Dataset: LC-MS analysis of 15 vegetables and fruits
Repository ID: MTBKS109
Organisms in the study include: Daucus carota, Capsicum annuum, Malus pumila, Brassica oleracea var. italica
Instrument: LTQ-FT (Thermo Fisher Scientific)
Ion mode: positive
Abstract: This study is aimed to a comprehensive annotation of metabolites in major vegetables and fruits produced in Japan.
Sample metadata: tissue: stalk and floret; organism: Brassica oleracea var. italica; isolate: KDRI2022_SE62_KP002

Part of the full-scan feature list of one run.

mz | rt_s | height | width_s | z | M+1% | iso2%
182.081 | 1231 | 5.1e5 | 39 | 1 | 11 | -
343.149 | 1243 | 1.5e5 | 20 | - | - | -
332.133 | 1251 | 1.7e5 | 17 | - | - | -
613.158 | 1302 | 3.0e6 | 24 | 1 | 26 | 12
307.083 | 1302 | 1.7e6 | 28 | 2 | 26 | -
308.080 | 1302 | 1.5e5 | 24 | 2 | 20 | -
870.341 | 1428 | 1.5e6 | 12 | 1 | 40 | 13
896.320 | 1428 | 3.0e5 | 31 | 1 | 39 | -
677.019 | 1428 | 1.4e5 | 44 | - | - | -
898.334 | 1430 | 5.8e5 | 12 | - | - | -
132.102 | 1430 | 2.1e5 | 28 | - | - | -
263.196 | 1430 | 1.6e5 | 24 | - | - | -
526.194 | 1462 | 3.2e5 | 14 | - | - | -
182.081 | 1465 | 1.6e6 | 18 | 1 | 9 | -
363.154 | 1465 | 4.0e5 | 14 | - | - | -
946.298 | 1465 | 1.8e5 | 22 | 1 | 47 | -
644.217 | 1465 | 1.7e5 | 22 | 1 | 31 | -
369.128 | 1468 | 4.9e5 | 18 | 1 | 15 | -
643.232 | 1472 | 2.2e5 | 16 | - | - | -
319.149 | 1476 | 2.0e5 | 16 | - | - | -
593.253 | 1480 | 1.8e5 | 16 | - | - | -
896.321 | 1484 | 3.0e5 | 16 | 1 | 33 | -
132.102 | 1486 | 1.9e5 | 28 | - | - | -
910.335 | 1489 | 3.3e5 | 33 | 1 | 39 | -
614.737 | 1489 | 1.4e5 | 48 | - | - | -
433.168 | 1491 | 1.7e5 | 11 | - | - | -
268.103 | 1494 | 3.1e6 | 14 | 1 | 10 | -
778.296 | 1497 | 1.7e5 | 16 | 1 | 34 | -
912.353 | 1505 | 2.6e5 | 43 | 1 | 38 | -
649.217 | 1512 | 4.4e5 | 29 | 1 | 28 | 7
666.243 | 1512 | 1.3e5 | 12 | 1 | 27 | -
781.259 | 1524 | 9.8e5 | 38 | 1 | 35 | 11
798.285 | 1524 | 5.0e5 | 40 | 1 | 32 | 9
284.099 | 1534 | 8.3e5 | 14 | 1 | 9 | -
1064.350 | 1534 | 2.5e5 | 14 | 1 | 44 | 15
252.109 | 1536 | 2.4e5 | 14 | 1 | 11 | -
796.270 | 1579 | 6.0e5 | 77 | 1 | 32 | -
761.233 | 1579 | 1.5e5 | 77 | 1 | 32 | -
342.140 | 1582 | 3.7e5 | 13 | 1 | 14 | -
781.260 | 1586 | 1.4e6 | 11 | 1 | 33 | 10
798.285 | 1586 | 6.0e5 | 15 | 1 | 37 | 11
649.218 | 1586 | 3.2e5 | 11 | 1 | 27 | -
325.139 | 1588 | 2.8e5 | 32 | 1 | 18 | -
360.131 | 1632 | 1.4e5 | 18 | 1 | 13 | -
299.106 | 1641 | 1.5e5 | 22 | 1 | 33 | -
325.139 | 1654 | 5.6e5 | 17 | 1 | 17 | -
489.159 | 1703 | 1.6e5 | 27 | 1 | 23 | -
674.316 | 1734 | 2.8e5 | 12 | - | - | -
655.240 | 1742 | 2.1e5 | 21 | - | - | -
485.212 | 1752 | 1.3e6 | 33 | 1 | 27 | 5
207.112 | 1755 | 1.0e6 | 25 | 1 | 11 | -
967.426 | 1755 | 1.9e5 | 35 | - | - | -
962.240 | 1755 | 1.9e5 | 18 | - | - | -
166.086 | 1758 | 3.6e6 | 25 | 1 | 10 | -
331.164 | 1758 | 4.2e5 | 18 | - | - | -
673.218 | 1758 | 3.3e5 | 31 | - | - | -
675.749 | 1758 | 3.3e5 | 32 | - | - | -
612.644 | 1758 | 2.7e5 | 25 | - | - | -
750.204 | 1758 | 2.6e5 | 25 | - | - | -
747.084 | 1758 | 2.4e5 | 25 | - | - | -
671.958 | 1758 | 2.3e5 | 25 | - | - | -
610.563 | 1758 | 1.8e5 | 25 | - | - | -
674.482 | 1758 | 1.6e5 | 31 | - | - | -
615.794 | 1758 | 1.5e5 | 25 | - | - | -
741.216 | 1760 | 2.0e5 | 18 | - | - | -
613.688 | 1760 | 1.9e5 | 25 | - | - | -
795.217 | 1763 | 2.3e6 | 22 | 1 | 44 | 20
465.185 | 1763 | 5.7e5 | 19 | 1 | 23 | -
311.142 | 1767 | 1.0e6 | 26 | 1 | 14 | -
654.237 | 1767 | 7.5e5 | 14 | - | - | -
630.140 | 1770 | 1.3e6 | 19 | 1 | 31 | 15
385.105 | 1782 | 8.4e5 | 27 | 1 | 18 | -
849.162 | 1782 | 2.3e5 | 20 | 1 | 36 | -
384.114 | 1791 | 4.1e5 | 27 | - | - | -
482.089 | 1820 | 2.5e5 | 20 | 1 | 18 | 10
481.203 | 1820 | 2.0e5 | 20 | 1 | 21 | -
385.106 | 1824 | 9.4e5 | 20 | 1 | 18 | -
220.118 | 1824 | 7.4e5 | 20 | 1 | 10 | -
818.133 | 1824 | 3.1e5 | 24 | 1 | 35 | 26
849.161 | 1824 | 2.5e5 | 30 | - | - | -
684.173 | 1824 | 1.5e5 | 20 | - | - | -
465.062 | 1824 | 1.4e5 | 20 | - | - | -
354.078 | 1832 | 2.0e6 | 34 | 1 | 13 | 8
723.164 | 1836 | 1.5e5 | 14 | - | - | -
723.363 | 1836 | 1.4e5 | 14 | - | - | -
481.203 | 1847 | 4.9e5 | 19 | 1 | 21 | -
474.255 | 1870 | 4.2e5 | 30 | 1 | 22 | -
229.154 | 1876 | 1.6e5 | 29 | - | - | -
584.205 | 1881 | 4.2e5 | 29 | 1 | 26 | 10
261.144 | 1881 | 1.4e5 | 26 | 1 | 9 | -
485.118 | 1911 | 7.5e5 | 35 | 1 | 21 | -
789.207 | 1915 | 3.4e6 | 22 | 1 | 37 | 12
627.156 | 1915 | 1.4e5 | 22 | 1 | 31 | -
773.213 | 1929 | 3.5e6 | 23 | 1 | 38 | 12
762.344 | 1933 | 5.1e5 | 21 | 1 | 40 | 9
229.154 | 1938 | 1.8e5 | 28 | 1 | 13 | -
1275.347 | 1946 | 3.8e5 | 21 | 1 | 61 | 26
342.175 | 1959 | 2.8e5 | 24 | 1 | 15 | -
773.214 | 1962 | 4.4e5 | 26 | 1 | 38 | 11
641.171 | 1962 | 2.8e5 | 18 | 1 | 30 | -
803.223 | 1965 | 3.0e6 | 18 | 1 | 39 | 12
588.954 | 1965 | 1.4e5 | 15 | 3 | 97 | -
298.097 | 1970 | 1.1e6 | 17 | 1 | 10 | 4
1113.294 | 1979 | 2.6e5 | 21 | 1 | 56 | 19
342.103 | 1983 | 8.1e5 | 41 | 1 | 13 | 8
413.141 | 1983 | 2.3e5 | 26 | 1 | 16 | -
324.093 | 1983 | 1.7e5 | 45 | 1 | 13 | 8
1289.365 | 1983 | 1.6e5 | 17 | 1 | 65 | -
448.193 | 1986 | 8.8e5 | 31 | 1 | 23 | 4
730.684 | 2001 | 4.4e5 | 15 | - | - | -
876.620 | 2001 | 3.7e5 | 15 | - | - | -
730.517 | 2001 | 3.6e5 | 15 | 3 | 103 | -
876.419 | 2001 | 3.6e5 | 15 | 1 | 11 | -
876.819 | 2001 | 3.3e5 | 15 | - | - | -
731.018 | 2001 | 2.3e5 | 15 | - | - | -
877.020 | 2001 | 2.1e5 | 15 | - | - | -
355.102 | 2011 | 1.9e6 | 37 | 1 | 18 | 3
1259.353 | 2011 | 6.2e5 | 23 | 1 | 59 | 24
1319.373 | 2013 | 3.0e5 | 17 | 1 | 67 | 27
652.307 | 2023 | 1.6e5 | 14 | - | - | -
951.258 | 2027 | 1.5e6 | 14 | 1 | 41 | 14
1155.348 | 2033 | 5.2e5 | 13 | 1 | 59 | -
649.296 | 2037 | 1.5e5 | 11 | - | - | -
613.791 | 2037 | 1.5e5 | 28 | - | - | -
1289.367 | 2037 | 1.5e5 | 17 | 1 | 60 | -
612.644 | 2040 | 1.5e5 | 26 | - | - | -
205.097 | 2044 | 8.0e6 | 20 | 1 | 12 | -
409.186 | 2044 | 4.6e6 | 17 | 1 | 23 | -
188.070 | 2044 | 1.6e6 | 20 | 1 | 13 | -
246.123 | 2044 | 6.8e5 | 20 | 1 | 13 | -
673.217 | 2044 | 2.8e5 | 26 | - | - | -
675.751 | 2044 | 2.4e5 | 26 | - | - | -
677.026 | 2044 | 2.1e5 | 26 | - | - | -
614.741 | 2044 | 1.9e5 | 26 | - | - | -
750.202 | 2044 | 1.9e5 | 26 | - | - | -
671.959 | 2044 | 1.5e5 | 23 | - | - | -
674.481 | 2044 | 1.5e5 | 23 | - | - | -
748.644 | 2044 | 1.5e5 | 15 | - | - | -
613.801 | 2044 | 1.4e5 | 23 | - | - | -
993.296 | 2053 | 1.5e6 | 14 | 1 | 48 | 16
1361.407 | 2053 | 2.4e5 | 14 | 1 | 56 | -
789.207 | 2058 | 2.7e6 | 14 | 1 | 37 | 11
663.213 | 2058 | 1.3e5 | 11 | 1 | 28 | -
1157.319 | 2061 | 7.1e5 | 15 | 1 | 56 | 21
531.169 | 2064 | 1.9e5 | 24 | 1 | 25 | -
647.287 | 2064 | 1.5e5 | 21 | 1 | 34 | 15
1303.378 | 2071 | 7.1e5 | 22 | 1 | 63 | 26
338.123 | 2071 | 1.7e5 | 22 | 1 | 18 | -
355.150 | 2071 | 1.7e5 | 22 | 1 | 13 | -
1127.308 | 2083 | 3.3e5 | 21 | 1 | 50 | 20
627.156 | 2088 | 1.0e6 | 18 | 1 | 29 | 8
914.156 | 2095 | 1.6e5 | 38 | - | - | -
1273.370 | 2103 | 4.8e5 | 16 | 1 | 63 | 28
501.160 | 2103 | 2.0e5 | 16 | - | - | -
290.150 | 2105 | 1.4e5 | 17 | - | - | -
738.212 | 2108 | 1.7e5 | 17 | 1 | 40 | 16
935.266 | 2113 | 1.6e6 | 16 | 1 | 47 | 16
466.095 | 2113 | 7.4e5 | 49 | 1 | 20 | -
207.058 | 2113 | 3.0e5 | 44 | 1 | 13 | 5
611.161 | 2113 | 1.4e5 | 16 | 1 | 32 | -
369.111 | 2115 | 4.0e6 | 44 | 1 | 17 | 3
817.172 | 2115 | 1.8e6 | 38 | 1 | 39 | 22
449.068 | 2115 | 6.0e5 | 44 | 1 | 19 | 10
897.128 | 2115 | 2.0e5 | 24 | 1 | 44 | 29
834.199 | 2115 | 1.7e5 | 38 | 1 | 39 | -
364.161 | 2115 | 1.6e5 | 19 | 1 | 22 | -
319.151 | 2121 | 2.8e5 | 17 | 1 | 18 | -
1141.324 | 2124 | 2.4e5 | 17 | 1 | 58 | 20
995.266 | 2124 | 2.2e5 | 17 | 1 | 54 | -
566.208 | 2135 | 1.9e5 | 18 | 1 | 25 | -
965.276 | 2139 | 3.5e6 | 17 | 1 | 44 | 15
641.171 | 2139 | 2.4e5 | 17 | 1 | 35 | -
773.213 | 2149 | 1.5e6 | 16 | 1 | 39 | 12
702.297 | 2149 | 3.8e5 | 19 | 1 | 35 | -
295.129 | 2149 | 3.3e5 | 19 | 1 | 14 | -
974.668 | 2149 | 1.5e5 | 23 | - | - | -
685.270 | 2149 | 1.5e5 | 19 | 1 | 31 | -
457.112 | 2149 | 1.5e5 | 26 | 1 | 21 | -
974.467 | 2154 | 1.5e5 | 19 | - | - | -
542.793 | 2154 | 1.3e5 | 16 | 2 | 54 | -
1111.314 | 2157 | 1.9e5 | 19 | 1 | 57 | -
803.223 | 2179 | 6.6e6 | 19 | 1 | 39 | 11
479.118 | 2179 | 2.8e5 | 19 | 1 | 24 | -
386.050 | 2191 | 3.4e5 | 20 | 1 | 12 | 12
611.160 | 2191 | 3.2e5 | 19 | 1 | 27 | -
979.272 | 2195 | 2.7e5 | 19 | 1 | 44 | 16
318.155 | 2198 | 5.4e6 | 20 | 1 | 15 | 2
600.291 | 2207 | 1.1e6 | 22 | 1 | 37 | 7
465.704 | 2207 | 1.3e5 | 22 | - | - | -
527.126 | 2211 | 4.6e5 | 23 | 1 | 24 | -
339.107 | 2216 | 2.4e5 | 33 | 1 | 16 | -
641.171 | 2221 | 2.5e6 | 20 | 1 | 31 | 8
298.074 | 2231 | 1.5e5 | 32 | 1 | 16 | -
355.102 | 2240 | 1.3e6 | 22 | 1 | 19 | 3
876.259 | 2247 | 2.0e5 | 21 | 1 | 39 | -
839.260 | 2256 | 2.7e5 | 15 | 1 | 39 | -
846.248 | 2259 | 1.4e5 | 18 | 1 | 40 | -
773.214 | 2263 | 1.3e5 | 17 | 1 | 33 | -
700.282 | 2266 | 1.6e5 | 17 | 1 | 37 | -
869.270 | 2270 | 1.7e5 | 19 | 1 | 44 | -
